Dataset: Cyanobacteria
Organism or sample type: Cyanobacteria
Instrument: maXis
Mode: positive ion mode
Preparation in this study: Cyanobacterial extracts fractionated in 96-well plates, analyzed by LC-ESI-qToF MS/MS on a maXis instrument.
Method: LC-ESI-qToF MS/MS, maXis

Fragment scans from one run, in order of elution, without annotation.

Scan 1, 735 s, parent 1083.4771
1064.0807 | 8.1
1041.4351 | 7.8
1038.4021 | 8.5
1037.4080 | 16.1
1016.4448 | 8.3
1005.4764 | 8.1
993.3964 | 8.3
948.4392 | 18.2
947.4311 | 23.4
901.4721 | 13.6
901.4266 | 10.6
881.4794 | 7.6
879.4549 | 13.4
833.4457 | 12.7
814.4794 | 8.3
813.4655 | 11.9
813.3447 | 7.9
812.4683 | 72.0
811.4647 | 100.0
757.9601 | 7.6
601.9597 | 7.6
426.2517 | 7.6
423.2437 | 7.8
422.2401 | 15.9
421.3067 | 10.2
421.2376 | 13.0
418.4399 | 9.3
405.2133 | 7.6
396.8599 | 7.9
360.9429 | 7.8
318.9482 | 8.3
300.9339 | 9.3
265.9677 | 8.1
232.9451 | 8.5
226.9590 | 26.8
158.9643 | 8.9

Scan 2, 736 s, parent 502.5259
500.5193 | 75.0
500.4386 | 63.2
460.2090 | 56.6
459.2233 | 51.3
458.9491 | 55.3
437.2639 | 64.5
411.2692 | 65.8
320.8601 | 96.0
302.2196 | 61.9
295.9405 | 57.9
289.0968 | 69.8
265.9599 | 52.7
261.1073 | 51.3
254.2833 | 57.9
227.9572 | 51.3
226.9520 | 76.3
203.1146 | 77.7
184.8889 | 100.0

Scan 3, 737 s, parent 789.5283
787.6530 | 9.6
787.6141 | 21.1
787.5027 | 10.4
785.7361 | 9.8
620.4236 | 10.9
575.3929 | 9.1
565.4720 | 11.5
564.4724 | 46.0
563.4653 | 100.0
552.2526 | 12.3
551.2587 | 16.0
522.6213 | 10.2
494.5812 | 18.9
464.3160 | 9.6
436.2941 | 10.4
433.2689 | 9.1
432.4118 | 9.4
362.9258 | 13.8
353.2694 | 17.9
341.0634 | 12.8
335.2444 | 9.8
325.2335 | 44.3
313.2852 | 9.6
285.2414 | 12.1
226.9718 | 9.1
159.9854 | 11.5
153.0491 | 9.4
131.1630 | 10.6
130.1611 | 22.1
129.1445 | 10.0
128.0815 | 9.6
124.0870 | 15.3
123.0933 | 11.9
122.0954 | 56.6
108.0803 | 10.6
107.0708 | 12.1

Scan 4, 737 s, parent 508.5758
506.5682 | 22.9
506.2835 | 19.4
499.4573 | 26.8
491.5187 | 22.9
443.3603 | 27.4
441.2466 | 20.6
439.1671 | 26.3
437.2333 | 24.0
435.1807 | 20.6
420.4970 | 20.0
416.9180 | 22.9
415.2617 | 21.7
381.1947 | 22.3
371.1660 | 24.6
371.1235 | 29.7
368.3797 | 22.9
358.1949 | 21.1
349.3609 | 22.3
345.0444 | 20.6
343.1358 | 29.7
301.1371 | 24.6
286.2878 | 26.8
285.2895 | 34.3
284.3374 | 28.0
284.2939 | 100.0
257.2654 | 25.1
256.2648 | 62.8
233.0932 | 23.4
226.9513 | 26.3
202.0775 | 21.1
186.1837 | 25.7
155.0648 | 25.1

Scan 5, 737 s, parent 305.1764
303.1513 | 59.5
303.1043 | 100.0
297.2712 | 70.3
288.1429 | 50.0
264.1353 | 59.5
261.2130 | 66.2

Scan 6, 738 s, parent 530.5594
528.6787 | 25.2
528.5478 | 18.0
528.3264 | 33.0
527.7822 | 24.3
527.5353 | 17.5
527.3113 | 23.8
491.3844 | 17.5
482.5122 | 32.5
481.5107 | 19.4
463.2727 | 24.8
431.9136 | 20.9
417.2253 | 22.3
362.9226 | 37.9
358.2538 | 21.8
330.2569 | 14.1
325.7101 | 19.9
305.1555 | 19.4
303.1008 | 17.5
294.9413 | 21.8
269.0898 | 24.8
265.8123 | 21.4
226.9500 | 100.0
184.8817 | 23.8
177.1095 | 22.8
172.1182 | 25.2
158.9644 | 18.4

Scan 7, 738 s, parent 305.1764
303.1896 | 100.0
303.1357 | 61.2
276.0125 | 64.1
235.1310 | 85.0

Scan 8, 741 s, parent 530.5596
528.5629 | 25.2
528.3049 | 25.8
527.3264 | 27.9
527.2944 | 32.0
499.9148 | 25.2
486.4263 | 27.2
482.5179 | 27.2
463.7752 | 27.2
459.2006 | 29.9
430.9102 | 29.2
374.2350 | 27.2
365.9271 | 29.2
362.9315 | 33.3
306.1687 | 37.4
272.3289 | 31.3
261.1290 | 24.5
226.9495 | 100.0
175.9515 | 30.6

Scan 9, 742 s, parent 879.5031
876.6160 | 4.0
875.8526 | 3.3
845.8693 | 3.5
816.5389 | 5.1
814.4648 | 5.8
813.4623 | 18.4
812.4620 | 46.0
811.4606 | 100.0
810.8643 | 3.5
764.2977 | 3.7
741.8861 | 3.2
673.8732 | 4.4
609.8878 | 3.6
583.2487 | 14.5
573.9357 | 4.0
557.2181 | 5.7
556.2268 | 4.8
555.2240 | 14.8
510.6007 | 3.2
487.2683 | 3.2
481.3207 | 3.8
420.3206 | 4.5
394.3323 | 3.4
366.6729 | 3.5
337.1224 | 3.6
329.0302 | 3.8
313.2744 | 3.7
310.1227 | 3.7
307.0706 | 3.5
226.9525 | 5.1
217.1053 | 6.5
174.0768 | 3.4
158.9644 | 3.5
146.1096 | 3.6
133.1001 | 4.8
125.1252 | 3.4

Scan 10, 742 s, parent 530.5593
528.5352 | 14.0
528.4111 | 18.1
528.3586 | 17.2
528.2311 | 12.7
527.4029 | 19.0
527.2908 | 14.9
487.3292 | 23.1
482.5209 | 25.8
469.8111 | 20.8
417.3392 | 16.3
413.7083 | 23.5
375.1973 | 19.0
372.3347 | 21.3
362.9211 | 17.6
353.2577 | 15.8
292.9487 | 16.7
289.0953 | 23.1
258.0725 | 16.3
256.9547 | 20.3
226.9510 | 100.0
133.0863 | 19.5
120.9837 | 19.0

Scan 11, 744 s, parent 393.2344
391.2788 | 69.2
391.2087 | 30.8
391.1056 | 46.2
375.1621 | 44.9
334.2378 | 46.2
329.2428 | 52.6
327.8864 | 46.2
327.1012 | 52.6
325.1389 | 52.6
303.1697 | 56.4
263.1225 | 51.3
226.9501 | 100.0
158.9658 | 34.6
127.0356 | 59.0

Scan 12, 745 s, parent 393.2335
391.3132 | 28.5
391.2727 | 21.9
391.1451 | 21.9
379.9778 | 25.6
362.1944 | 29.2
327.2318 | 27.7
323.1369 | 35.8
310.3405 | 31.4
297.2363 | 33.6
267.9163 | 32.1
247.1888 | 31.4
226.9531 | 100.0
149.0236 | 30.7
105.9552 | 31.4

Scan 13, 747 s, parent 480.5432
478.5334 | 19.0
478.2407 | 24.4
477.3823 | 23.4
441.2964 | 31.2
417.0551 | 21.5
395.7686 | 22.9
362.4440 | 34.6
312.3192 | 23.4
311.1719 | 17.1
289.1362 | 23.9
285.3015 | 21.9
284.2924 | 36.6
270.3093 | 22.4
257.2635 | 34.1
256.2622 | 100.0
229.2380 | 20.5
228.2286 | 45.8
217.1118 | 19.5
165.0489 | 17.1

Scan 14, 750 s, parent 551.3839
549.4025 | 4.9
548.5776 | 3.8
531.4153 | 4.8
522.5203 | 5.6
510.5547 | 4.5
509.5503 | 27.9
508.5424 | 100.0
507.8128 | 5.8
504.5353 | 5.5
492.5560 | 11.1
482.2726 | 8.9
481.2693 | 6.3
476.0790 | 5.5
467.1757 | 7.0
282.3131 | 3.6
270.2375 | 4.9
256.2667 | 6.2
254.2856 | 11.1
153.0513 | 5.2
122.0963 | 6.2

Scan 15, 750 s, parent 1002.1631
999.6125 | 6.9
978.6260 | 6.6
969.7309 | 6.2
947.4135 | 6.3
933.5043 | 6.9
866.4952 | 6.7
865.5043 | 7.2
863.4899 | 12.3
840.5042 | 7.5
839.4775 | 6.3
812.4660 | 7.7
811.4652 | 8.0
810.8691 | 6.0
800.6552 | 6.7
742.3032 | 5.9
727.0964 | 5.9
723.0344 | 6.0
702.8545 | 10.2
634.8700 | 8.7
566.8902 | 8.6
524.8339 | 7.0
523.5984 | 9.3
522.5962 | 22.8
503.4585 | 6.0
496.5684 | 9.9
495.5661 | 15.8
494.5636 | 100.0
401.9415 | 7.6
330.2594 | 6.2
271.1347 | 5.7
263.2751 | 7.6
259.2029 | 7.0
243.0976 | 6.0
226.9522 | 25.4
173.0729 | 5.9
158.9635 | 13.2
